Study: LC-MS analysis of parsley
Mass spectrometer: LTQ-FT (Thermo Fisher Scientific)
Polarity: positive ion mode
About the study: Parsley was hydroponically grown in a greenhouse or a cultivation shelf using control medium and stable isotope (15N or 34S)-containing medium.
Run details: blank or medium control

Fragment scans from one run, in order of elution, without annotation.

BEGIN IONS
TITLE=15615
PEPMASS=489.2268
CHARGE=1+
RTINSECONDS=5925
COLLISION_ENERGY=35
185.1711 6
192.0366 6
197.1694 10
202.9816 8
207.0239 18
209.1882 25
211.0464 7
229.0988 30
231.0975 9
246.9879 15
263.0203 8
265.2426 22
270.8817 7
277.2355 6
283.0698 5
293.1826 56
321.0458 5
369.1815 26
383.2138 88
401.1923 22
415.1970 11
429.0524 5
430.4723 11
431.2717 11
442.3303 5
443.3264 14
445.7983 8
447.3576 16
448.0705 11
453.1817 13
457.4168 7
461.4005 7
465.1506 6
470.5324 36
471.3583 100
472.1841 11
END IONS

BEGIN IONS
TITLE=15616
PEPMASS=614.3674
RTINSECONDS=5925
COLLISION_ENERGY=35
177.0860 4
221.2616 12
230.9895 4
255.0024 4
265.0754 11
271.0256 4
282.2137 5
283.2874 6
287.3334 5
345.2767 6
369.0098 6
375.3160 4
384.3191 4
387.2574 4
389.3781 4
415.3517 39
438.9123 4
481.3164 5
509.1221 8
509.7291 8
538.5728 4
549.1351 4
553.2420 8
554.2013 6
555.4932 5
556.5632 5
558.5657 5
564.5725 5
567.5416 24
568.5773 12
569.6042 5
577.5237 6
579.0812 12
595.5111 59
596.5887 80
597.3743 100
END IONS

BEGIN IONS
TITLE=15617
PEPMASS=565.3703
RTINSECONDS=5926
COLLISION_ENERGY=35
237.1197 9
253.1071 97
254.0738 12
295.1177 7
309.3808 100
327.3703 18
502.4017 3
505.7238 5
519.5652 4
528.4706 3
529.4747 9
530.4253 4
533.3326 4
546.5682 27
547.5654 77
548.5981 21
END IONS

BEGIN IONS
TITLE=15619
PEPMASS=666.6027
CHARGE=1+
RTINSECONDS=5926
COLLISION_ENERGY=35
267.8921 4
275.2185 4
281.2807 8
295.3171 5
370.3480 5
399.3465 8
403.3053 7
404.4499 6
417.4956 4
445.9446 6
464.4280 5
509.7857 6
522.4623 8
534.3197 4
551.6303 5
561.1640 4
575.1962 4
576.4164 7
578.5235 7
581.7919 5
582.7994 6
592.6182 5
597.2321 11
602.9979 4
606.2801 7
610.6917 8
612.4493 6
618.0283 5
620.4548 11
622.5851 5
625.0555 12
625.6616 9
630.8690 13
648.6469 100
649.6155 28
650.5693 4
END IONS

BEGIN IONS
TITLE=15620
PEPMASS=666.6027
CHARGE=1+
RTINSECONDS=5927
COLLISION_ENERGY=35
255.2207 12
283.1855 11
297.3370 9
365.3212 7
381.4204 14
389.3463 17
406.8698 14
415.4692 8
417.3889 17
423.3351 10
431.2222 7
439.4288 35
450.1862 10
465.4588 28
470.3830 9
493.4087 8
509.6081 12
519.5678 11
551.6679 8
553.7830 8
565.7982 7
593.3947 24
595.5723 12
607.5345 11
610.4800 8
621.3562 11
622.3474 7
623.8684 21
625.5995 32
631.6257 22
639.6982 11
643.0329 16
647.6345 8
648.9954 90
649.7354 100
650.4656 11
END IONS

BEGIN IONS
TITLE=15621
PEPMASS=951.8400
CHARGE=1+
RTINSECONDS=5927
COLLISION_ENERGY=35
431.2997 9
449.2057 4
683.3846 5
697.6774 29
701.5309 4
933.3145 8
935.0554 9
935.8732 100
END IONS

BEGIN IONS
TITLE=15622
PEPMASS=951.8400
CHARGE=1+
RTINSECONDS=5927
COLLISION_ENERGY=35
431.1555 11
448.9446 5
683.3654 4
697.6303 30
698.7297 7
701.5089 16
935.8391 100
936.9122 30
END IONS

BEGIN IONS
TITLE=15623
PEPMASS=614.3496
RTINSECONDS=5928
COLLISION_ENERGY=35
221.1070 5
253.2234 5
265.1855 5
267.2092 4
271.0005 4
307.2684 4
315.2322 4
335.1951 4
361.3144 3
415.3093 27
425.4186 4
442.3071 5
478.3712 4
479.2979 4
499.4419 4
509.3987 7
521.2927 5
525.5196 3
553.4771 7
555.1730 3
567.6983 14
568.5392 8
572.4211 7
577.8100 4
578.9032 3
582.4282 8
595.4072 20
596.4702 45
597.4321 100
END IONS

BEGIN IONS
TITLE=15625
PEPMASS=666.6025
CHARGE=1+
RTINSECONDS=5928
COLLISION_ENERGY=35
299.3111 12
311.3578 15
317.3905 15
354.9943 10
357.1677 12
371.2369 10
383.3038 12
399.4482 12
400.4883 8
428.3439 10
437.5308 10
441.1620 9
464.4549 9
465.4427 10
481.2542 9
498.7321 11
503.2689 17
520.8282 10
522.4330 22
525.8575 8
532.6776 16
568.0831 9
581.9279 9
583.0673 11
586.6893 25
589.6490 10
592.6038 13
596.4980 9
606.9023 22
610.3815 16
620.1893 18
621.3790 39
634.6605 15
638.7208 13
648.3975 100
649.5871 81
END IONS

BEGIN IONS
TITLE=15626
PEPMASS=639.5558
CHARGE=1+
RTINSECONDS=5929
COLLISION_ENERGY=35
188.9906 3
204.9846 6
219.1249 4
252.9492 4
289.0442 4
311.3340 3
313.1616 3
341.1503 5
369.2508 14
371.4006 21
387.2140 26
388.7095 11
389.3209 96
404.8864 6
406.4389 25
407.1445 51
430.0341 4
487.3934 3
581.3947 3
603.4583 5
611.6168 21
620.9427 29
621.6489 100
END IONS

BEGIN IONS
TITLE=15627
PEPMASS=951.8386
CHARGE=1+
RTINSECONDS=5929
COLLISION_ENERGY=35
431.1245 12
448.9446 6
669.7745 5
683.0051 3
697.5957 38
701.2862 9
737.5473 4
933.7583 10
935.2352 42
936.0208 100
END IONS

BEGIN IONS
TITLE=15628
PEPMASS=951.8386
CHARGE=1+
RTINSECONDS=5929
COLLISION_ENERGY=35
431.2824 13
447.0911 3
449.1846 4
683.3377 8
697.6006 41
698.6248 9
701.4117 13
935.7744 100
936.9873 33
END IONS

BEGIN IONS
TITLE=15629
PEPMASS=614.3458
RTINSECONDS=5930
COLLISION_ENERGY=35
202.8430 3
265.1228 4
307.2279 6
313.0598 5
315.1241 6
345.3393 4
415.3853 17
509.5863 6
510.5001 3
553.6781 3
567.5764 18
568.7147 12
571.7750 4
577.5727 4
578.4586 4
579.4002 4
583.2899 3
595.4764 33
596.1757 21
597.2103 100
END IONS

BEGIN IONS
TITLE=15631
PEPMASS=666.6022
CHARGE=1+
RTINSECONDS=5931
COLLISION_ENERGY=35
278.9976 10
307.2800 5
334.1707 7
336.2939 18
352.7646 5
354.2275 6
370.9041 7
412.3908 5
422.3807 7
469.7519 8
478.7266 7
521.7490 6
529.6505 5
532.6285 5
552.4926 5
553.6281 12
589.3588 5
599.1225 8
604.8054 11
605.4349 6
608.1276 9
609.4250 5
610.2601 10
612.6801 12
617.3978 10
620.4688 30
621.3552 22
625.5008 5
631.4455 10
634.4130 5
635.6455 8
637.7326 11
638.7997 7
647.8922 38
648.6358 100
649.6315 16
END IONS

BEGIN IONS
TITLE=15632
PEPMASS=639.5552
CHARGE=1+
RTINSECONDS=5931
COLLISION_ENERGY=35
201.1903 3
205.0880 7
219.0031 5
233.1583 3
253.1554 4
260.9498 5
283.2158 3
313.3152 4
319.3330 3
369.3228 14
370.7662 6
371.4467 14
373.3142 4
386.7651 10
387.4175 25
389.2740 100
391.1096 3
404.8815 3
406.3148 20
407.0806 50
429.9753 4
593.2613 5
611.5189 24
620.9776 29
621.6071 91
622.4759 5
END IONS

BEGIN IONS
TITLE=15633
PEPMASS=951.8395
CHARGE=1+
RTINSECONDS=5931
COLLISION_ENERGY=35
431.0118 9
432.3719 4
447.1729 4
697.6662 32
698.6534 9
701.4542 11
935.8961 100
937.0037 32
END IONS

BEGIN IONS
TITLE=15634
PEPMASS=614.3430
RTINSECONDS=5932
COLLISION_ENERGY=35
177.1223 5
217.1965 7
221.0586 6
239.0507 5
265.2328 7
315.3060 5
335.2695 6
353.3301 6
360.1998 4
362.3633 4
375.1848 5
397.3201 5
408.2864 4
415.2207 29
436.7003 5
511.2225 5
518.5215 4
527.5025 4
540.8763 4
550.4282 4
552.7938 6
553.4996 9
555.4991 6
556.7712 5
565.4237 4
567.4938 21
568.5527 15
570.6440 6
577.5056 11
578.5273 12
581.7698 7
582.8853 4
594.4169 4
595.6134 39
596.7408 77
597.4465 100
END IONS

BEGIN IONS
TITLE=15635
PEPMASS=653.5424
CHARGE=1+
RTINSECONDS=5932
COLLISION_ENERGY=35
310.8015 5
323.3903 6
327.1942 3
383.3983 18
387.2692 3
389.3974 8
401.2626 11
403.2750 8
406.7990 6
431.3867 3
439.3704 10
443.4360 15
453.4617 8
471.3323 4
481.3246 3
593.5034 4
594.9548 3
597.4678 4
598.9547 3
599.7259 9
607.2409 7
611.2953 3
618.3770 4
621.3121 4
634.8690 34
635.6505 100
636.5983 6
END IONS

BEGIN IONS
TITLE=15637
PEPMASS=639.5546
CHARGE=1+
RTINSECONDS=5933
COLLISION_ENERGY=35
204.9906 8
218.9924 3
233.0527 5
305.1626 4
312.8631 4
359.1680 4
369.2943 9
371.2003 27
387.2808 22
388.3409 4
389.2905 100
406.9304 89
430.4290 4
443.2296 4
565.3408 4
567.5032 4
593.5981 3
611.5671 23
620.3257 5
620.9557 23
621.6131 90
622.6168 4
END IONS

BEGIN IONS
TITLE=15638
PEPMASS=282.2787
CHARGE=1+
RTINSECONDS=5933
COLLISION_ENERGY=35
95.0022 4
96.9730 3
109.0624 4
111.0186 3
121.1465 4
123.0907 4
124.9377 3
128.1060 3
135.0148 7
137.1349 4
142.1674 3
149.0809 6
156.1333 3
163.1935 8
177.2026 5
198.1189 5
212.2359 4
247.2741 80
265.2020 100
266.0200 3
END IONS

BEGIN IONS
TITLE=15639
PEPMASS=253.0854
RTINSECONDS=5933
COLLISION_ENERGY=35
94.8799 4
109.1217 4
123.1475 5
129.1172 6
150.9894 100
151.9793 4
157.1970 6
165.0093 3
169.1631 5
179.1549 4
182.1588 3
193.1393 3
195.0938 6
197.1224 9
207.1225 3
209.0647 4
210.0840 3
211.0701 5
212.0461 7
217.0213 6
225.1832 22
235.1236 45
238.1416 18
END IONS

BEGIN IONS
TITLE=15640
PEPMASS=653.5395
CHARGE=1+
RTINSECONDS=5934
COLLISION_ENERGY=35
309.2952 3
313.1783 3
323.3040 6
383.2830 13
386.9980 4
388.9749 5
401.3885 13
403.2946 11
439.4010 6
443.5209 6
471.5491 4
593.8383 4
599.6758 11
608.0869 4
621.4374 4
634.8121 21
635.6982 100
END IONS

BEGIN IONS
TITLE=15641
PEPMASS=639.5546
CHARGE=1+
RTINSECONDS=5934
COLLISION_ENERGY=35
205.0942 3
219.0081 3
247.2771 11
253.1473 5
265.2502 6
282.2969 100
369.1610 7
370.2823 8
371.1760 9
372.2885 12
373.4023 5
387.2061 8
388.1607 13
389.3481 28
390.3351 47
391.3689 13
406.3384 13
407.1849 25
408.0097 28
408.9795 12
594.6903 75
595.7443 37
605.5844 3
612.6118 14
613.6560 4
622.5806 55
623.4348 34
END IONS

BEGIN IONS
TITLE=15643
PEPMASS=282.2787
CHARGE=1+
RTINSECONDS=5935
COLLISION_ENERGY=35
95.0403 7
97.0866 6
108.9286 5
111.1052 4
121.0888 4
123.0319 4
125.0829 3
128.0401 5
135.1410 6
137.1435 3
142.0508 4
149.1755 9
151.1299 5
156.0728 4
163.1810 10
170.0908 4
177.1692 5
184.1717 4
191.1061 5
198.2202 3
212.2637 6
226.1980 5
247.2400 87
265.2487 100
266.0450 4
END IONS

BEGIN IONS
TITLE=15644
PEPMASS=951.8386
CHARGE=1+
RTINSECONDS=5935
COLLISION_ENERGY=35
431.2782 5
432.2015 9
653.7342 14
684.3642 4
697.5860 8
698.5816 21
699.5850 7
701.6345 5
702.5480 7
936.8786 100
937.8787 24
END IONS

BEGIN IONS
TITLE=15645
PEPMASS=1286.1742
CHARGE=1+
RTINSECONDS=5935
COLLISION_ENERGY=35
743.5917 44
885.6523 10
937.6833 47
971.8899 15
975.1981 39
1004.0323 31
1008.7292 17
1032.6019 24
1147.5525 32
1165.2373 7
1225.6364 9
1267.5925 100
END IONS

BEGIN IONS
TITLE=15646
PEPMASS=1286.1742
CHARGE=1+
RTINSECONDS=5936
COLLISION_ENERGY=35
565.7140 45
671.7839 29
773.7789 22
843.0704 15
897.9894 66
975.5277 15
1006.1653 61
1111.0618 13
1206.4558 21
1258.7506 39
1269.3010 100
END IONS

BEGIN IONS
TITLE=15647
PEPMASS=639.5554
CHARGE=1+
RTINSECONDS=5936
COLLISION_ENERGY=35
219.1862 3
247.2325 7
265.2697 11
282.2898 100
283.2951 22
370.4308 6
371.3144 7
372.2921 10
373.4344 7
387.2736 12
388.2900 13
389.3149 38
390.2811 53
391.4213 16
405.8705 3
406.9128 35
407.9000 38
408.9921 15
468.0067 3
553.3780 3
581.4066 3
594.7075 99
595.7991 30
604.7069 4
612.4997 16
613.6334 11
622.5529 62
623.5073 40
END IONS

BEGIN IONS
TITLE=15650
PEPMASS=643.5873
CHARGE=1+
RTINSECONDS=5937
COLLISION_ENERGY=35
230.2520 4
247.1906 8
253.1252 6
371.6977 9
374.8514 7
384.4747 6
389.4202 10
390.2786 4
391.3349 10
392.3781 6
393.3420 5
409.2941 10
412.4350 5
431.2798 6
433.1370 5
455.4432 20
456.4202 6
483.2775 4
484.2411 6
485.6667 7
513.2228 8
523.3246 5
541.5559 4
555.3838 5
567.8515 5
576.5769 6
585.4601 7
595.7249 5
597.0253 33
598.0862 10
599.7148 5
607.3101 7
614.9917 11
624.5923 36
625.4614 100
626.4399 19
END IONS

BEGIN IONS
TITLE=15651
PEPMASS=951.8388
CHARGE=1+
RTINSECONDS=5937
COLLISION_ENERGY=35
431.2187 7
432.2459 7
433.2511 4
434.2822 4
653.6832 13
682.6854 4
683.9391 4
697.5930 9
698.6497 24
699.8157 3
701.4838 6
702.5161 9
906.7728 5
936.1169 15
936.8833 100
937.8981 37
END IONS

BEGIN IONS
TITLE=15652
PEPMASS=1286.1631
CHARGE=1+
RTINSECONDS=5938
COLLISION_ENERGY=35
571.9415 37
823.5731 44
833.9924 20
888.4055 37
943.0914 31
951.8942 38
1010.8210 25
1017.2551 24
1206.2853 22
1216.9663 21
1231.0851 54
1268.5526 100
END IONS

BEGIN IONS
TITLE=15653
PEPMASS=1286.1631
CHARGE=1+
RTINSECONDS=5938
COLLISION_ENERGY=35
885.5916 30
986.3138 9
1025.0037 67
1034.2867 32
1183.3131 11
1202.1398 12
1213.2327 18
1242.3356 100
1246.0786 21
1250.6954 34
1262.5815 27
1269.0516 15
1276.2388 28
END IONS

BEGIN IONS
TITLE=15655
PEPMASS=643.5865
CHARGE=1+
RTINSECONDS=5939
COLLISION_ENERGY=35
282.3337 55
284.3034 15
287.0101 11
309.1915 8
331.2776 11
355.1586 10
371.2307 18
372.1995 13
386.3712 11
390.3343 12
391.4146 19
393.4225 13
401.2455 10
409.9984 21
429.2113 8
432.9739 12
455.3007 16
483.1028 17
484.6790 10
491.0660 10
495.3804 7
543.2504 9
583.5744 9
584.5446 9
586.6963 9
595.4283 12
596.7173 100
597.5789 18
598.3954 10
601.9666 10
607.5869 15
614.4240 16
615.2574 14
624.7415 98
625.5201 71
626.3079 26
END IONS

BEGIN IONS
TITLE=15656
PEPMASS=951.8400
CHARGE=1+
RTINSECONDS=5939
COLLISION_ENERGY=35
431.1262 4
432.1603 8
450.1395 4
653.7021 11
684.4677 7
697.5973 9
698.6787 21
699.6060 6
701.5897 5
702.5218 7
906.9077 4
936.7841 100
938.0622 21
END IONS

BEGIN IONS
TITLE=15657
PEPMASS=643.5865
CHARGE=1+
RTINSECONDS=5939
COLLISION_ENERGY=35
283.2390 3
301.2477 4
309.0032 3
372.9189 3
455.7295 4
459.2664 14
523.2061 7
539.5699 3
598.0018 8
600.0244 6
608.5469 5
609.4345 3
612.3410 4
622.0779 3
625.7422 18
626.7249 42
627.5351 100
END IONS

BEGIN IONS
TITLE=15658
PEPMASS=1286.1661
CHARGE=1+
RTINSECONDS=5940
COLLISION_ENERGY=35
566.6648 20
567.5392 33
625.5670 23
683.4229 9
770.8730 22
788.5695 18
888.1326 18
913.6798 26
974.0154 25
1027.7498 14
1130.5732 14
1145.2206 30
1183.4227 27
1249.5034 25
1268.2283 100
END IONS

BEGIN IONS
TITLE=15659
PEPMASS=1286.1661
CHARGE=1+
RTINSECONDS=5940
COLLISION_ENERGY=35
871.6735 47
1008.2170 24
1023.4877 28
1029.5312 37
1033.9681 32
1141.1675 40
1201.5933 100
1214.9453 35
1241.0543 32
1244.0524 12
1268.2924 92
END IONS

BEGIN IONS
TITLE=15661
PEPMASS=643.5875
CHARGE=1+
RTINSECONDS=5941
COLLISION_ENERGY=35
214.1033 7
253.0512 10
265.2449 8
287.3597 7
312.3885 12
356.3115 15
370.7598 11
371.9169 11
389.3564 9
391.2770 18
392.4498 23
409.9704 11
411.7583 7
432.7301 7
455.4493 14
482.4116 7
484.5741 17
485.4907 8
509.4694 7
567.5498 14
568.6937 11
575.2126 12
579.3170 7
580.4004 11
583.6630 9
596.6796 52
597.7248 21
598.5738 12
599.6212 16
602.1305 12
607.6894 24
612.3794 14
615.6364 16
624.7437 65
625.4760 100
626.2522 35
END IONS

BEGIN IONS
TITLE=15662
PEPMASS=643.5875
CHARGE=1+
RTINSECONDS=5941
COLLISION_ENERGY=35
257.2329 3
265.2851 3
301.1187 15
318.8998 3
326.0888 4
331.3139 4
365.2192 4
371.0527 3
389.2831 6
392.2182 5
393.1575 5
446.1772 6
456.2758 8
457.5599 3
459.2820 10
483.5586 3
523.1707 9
526.5970 3
539.5881 3
546.5538 5
556.5025 3
579.2668 3
582.4957 4
597.8074 3
599.8088 4
608.8443 3
609.4725 3
615.9091 3
625.7145 11
626.7319 46
627.4314 100
END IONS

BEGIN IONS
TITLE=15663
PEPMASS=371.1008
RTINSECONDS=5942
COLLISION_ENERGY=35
352.2701 7
353.2802 7
355.0743 100
END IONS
